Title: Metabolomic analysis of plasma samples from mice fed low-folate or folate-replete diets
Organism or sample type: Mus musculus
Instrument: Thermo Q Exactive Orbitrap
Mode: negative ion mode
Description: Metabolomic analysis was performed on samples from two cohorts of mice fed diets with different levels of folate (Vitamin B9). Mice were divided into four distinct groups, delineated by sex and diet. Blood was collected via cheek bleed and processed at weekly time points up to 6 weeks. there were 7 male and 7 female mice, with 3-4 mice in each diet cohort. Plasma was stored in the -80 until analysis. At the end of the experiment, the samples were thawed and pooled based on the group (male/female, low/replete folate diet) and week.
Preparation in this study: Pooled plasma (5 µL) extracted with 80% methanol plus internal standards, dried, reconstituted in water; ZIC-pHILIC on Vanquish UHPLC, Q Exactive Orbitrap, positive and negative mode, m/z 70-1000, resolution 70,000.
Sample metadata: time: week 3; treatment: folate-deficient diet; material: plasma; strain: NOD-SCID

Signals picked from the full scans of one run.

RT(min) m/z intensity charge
10.90 283.030 5.7e4 -
10.90 554.826 4.9e4 -
10.90 352.891 4.4e4 -
10.90 540.802 4.2e4 -
10.90 245.972 3.4e4 -
10.90 574.800 3.4e4 -
10.90 176.952 3.2e4 -
10.90 319.038 3.2e4 -
10.90 311.170 3.0e4 -
10.92 356.862 2.1e5 -
10.92 221.061 1.5e5 -
10.92 277.033 1.3e5 -
10.92 358.888 1.1e5 -
10.92 474.814 7.8e4 -
10.92 534.805 6.9e4 -
10.92 197.013 5.7e4 -
10.92 361.008 5.7e4 -
10.92 330.880 5.5e4 -
10.92 352.862 5.0e4 -
10.92 360.878 4.9e4 -
10.92 436.804 4.3e4 -
10.92 296.896 3.9e4 -
10.92 458.849 3.8e4 -
10.92 406.035 3.8e4 -
10.92 418.855 3.5e4 -
10.92 434.852 3.5e4 -
10.92 518.821 3.3e4 -
10.92 330.871 3.2e4 -
10.92 357.891 3.2e4 -
10.94 198.918 3.1e5 -
10.94 454.839 1.4e5 -
10.94 299.016 7.8e4 -
10.94 196.895 7.0e4 -
10.94 532.844 6.6e4 -
10.94 133.008 6.6e4 -
10.94 318.877 4.6e4 -
10.94 196.951 4.5e4 -
10.94 362.997 4.5e4 -
10.94 176.944 4.5e4 -
10.94 183.103 4.4e4 -
10.94 525.994 4.0e4 -
10.96 336.888 2.2e5 -
10.96 168.991 1.0e5 -
10.96 436.829 9.4e4 -
10.96 476.821 7.9e4 -
10.96 321.064 6.3e4 -
10.96 190.036 4.8e4 -
10.96 438.854 4.3e4 -
10.96 253.051 3.1e4 -
10.98 105.019 3.2e5 -
10.98 316.955 2.2e5 -
10.98 71.014 1.3e5 -
10.98 118.952 1.3e5 -
10.98 272.948 1.0e5 -
10.98 238.977 7.7e4 -
10.98 315.959 6.6e4 -
10.98 164.987 6.1e4 -
10.98 467.092 4.8e4 -
10.98 250.057 4.8e4 -
10.98 365.054 4.5e4 -
10.98 460.836 4.2e4 -
11.00 254.937 1.2e5 -
11.00 378.888 5.2e4 -
11.00 98.974 5.0e4 -
11.00 416.829 4.8e4 -
11.00 177.004 4.6e4 -
11.00 265.057 4.1e4 -
11.00 210.008 4.0e4 -
11.00 401.071 3.9e4 -
11.02 276.896 1.6e5 -
11.02 396.855 9.2e4 -
11.02 275.022 8.6e4 -
11.02 394.932 6.2e4 -
11.02 386.970 4.4e4 -
11.02 166.975 3.3e4 -
11.04 392.944 1.5e5 1
11.04 313.970 1.4e5 -
11.04 235.992 1.3e5 -
11.04 220.900 7.9e4 -
11.04 252.974 4.9e4 -
11.04 391.947 4.8e4 -
11.04 436.866 3.4e4 -
11.04 72.993 3.2e4 -
11.06 298.878 5.7e4 -
11.06 232.903 5.6e4 -
11.06 216.917 5.4e4 -
11.06 230.913 4.4e4 -
11.06 337.892 4.1e4 -
11.06 324.037 3.6e4 -
11.06 141.092 3.2e4 -
11.08 456.847 7.5e4 -
11.08 136.962 5.8e4 -
11.08 289.034 3.4e4 -
11.10 200.944 7.2e4 -
11.10 189.005 3.7e4 -
11.10 309.062 3.5e4 -
11.10 470.921 3.4e4 -
11.10 308.100 3.4e4 -
11.10 358.870 3.1e4 -
11.12 299.094 4.3e4 -
11.14 424.050 8.0e4 -
11.14 260.893 6.4e4 -
11.14 238.911 6.4e4 -
11.14 235.046 4.9e4 -
11.14 426.891 4.7e4 -
11.16 294.881 2.6e5 -
11.16 390.869 2.4e5 1
11.16 372.859 1.6e5 1
11.16 408.880 1.5e5 -
11.16 338.888 1.4e5 -
11.16 196.867 1.4e5 -
11.16 200.987 8.0e4 -
11.16 176.944 7.6e4 -
11.16 254.921 7.4e4 -
11.16 206.997 6.2e4 -
11.16 152.927 6.0e4 -
11.16 374.987 5.9e4 -
11.16 468.847 5.7e4 -
11.16 335.158 5.7e4 -
11.16 230.031 5.5e4 -
11.16 353.074 5.1e4 -
11.16 278.921 4.6e4 -
11.16 450.838 4.4e4 -
11.16 297.010 3.7e4 -
11.16 177.041 3.4e4 -
11.16 258.992 3.4e4 -
11.16 170.994 3.4e4 -
11.16 355.089 3.1e4 -
11.16 99.045 3.1e4 -
11.18 313.891 1.6e5 -
11.18 194.997 1.5e5 -
11.18 253.924 1.2e5 -
11.18 175.947 1.0e5 -
11.18 236.911 9.0e4 -
11.18 146.010 7.1e4 -
11.18 356.899 6.3e4 -
11.18 339.073 6.2e4 -
11.18 486.857 5.8e4 -
11.18 295.881 5.5e4 -
11.18 432.826 3.9e4 -
11.18 354.873 3.6e4 -
11.18 857.525 3.5e4 -
11.18 504.868 3.1e4 -
11.20 886.560 2.8e5 -
11.20 235.914 1.6e5 -
11.20 307.152 1.6e5 -
11.20 421.067 1.1e5 -
11.20 848.605 5.9e4 -
11.20 294.906 5.8e4 -
11.20 214.940 5.4e4 -
11.20 187.109 4.0e4 -
11.20 405.129 3.7e4 -
11.20 480.830 3.5e4 -
11.22 314.889 7.1e4 -
11.22 439.098 4.7e4 -
11.22 293.136 3.9e4 -
11.22 294.994 3.1e4 -
11.24 198.992 9.7e4 -
11.24 348.913 7.5e4 -
11.26 196.929 1.3e5 -
11.26 217.036 6.6e4 -
11.26 416.866 5.4e4 -
11.26 192.920 4.5e4 -
11.26 261.008 4.3e4 -
11.26 332.899 4.0e4 -
11.26 301.057 3.7e4 -
11.26 409.880 3.4e4 -
11.26 763.566 3.2e4 -
11.28 161.010 2.7e5 -
11.28 205.036 2.6e5 1
11.28 99.009 8.0e4 -
11.28 328.938 7.7e4 -
11.28 232.131 4.7e4 -
11.30 75.009 1.2e5 -
11.30 224.916 9.8e4 -
11.30 142.999 4.8e4 -
11.30 380.870 4.7e4 -
11.30 289.116 4.4e4 -
11.30 261.026 4.0e4 -
11.30 203.104 3.9e4 -
11.30 229.047 3.4e4 -
11.30 390.955 3.4e4 -
11.32 388.967 3.5e5 1
11.32 286.014 5.6e4 -
11.34 466.944 1.4e5 1
11.34 348.956 5.6e4 -
11.34 135.036 5.2e4 -
11.34 233.031 4.7e4 -
11.34 316.982 4.3e4 -
11.34 423.024 4.0e4 -
11.34 316.888 3.4e4 -
11.34 171.030 3.1e4 -
11.36 182.997 2.3e5 -
11.36 310.989 2.0e5 -
11.36 228.997 1.6e5 -
11.36 239.004 1.1e5 -
11.36 158.944 8.7e4 -
11.36 387.970 8.4e4 -
11.36 137.034 7.9e4 -
11.36 157.012 7.1e4 -
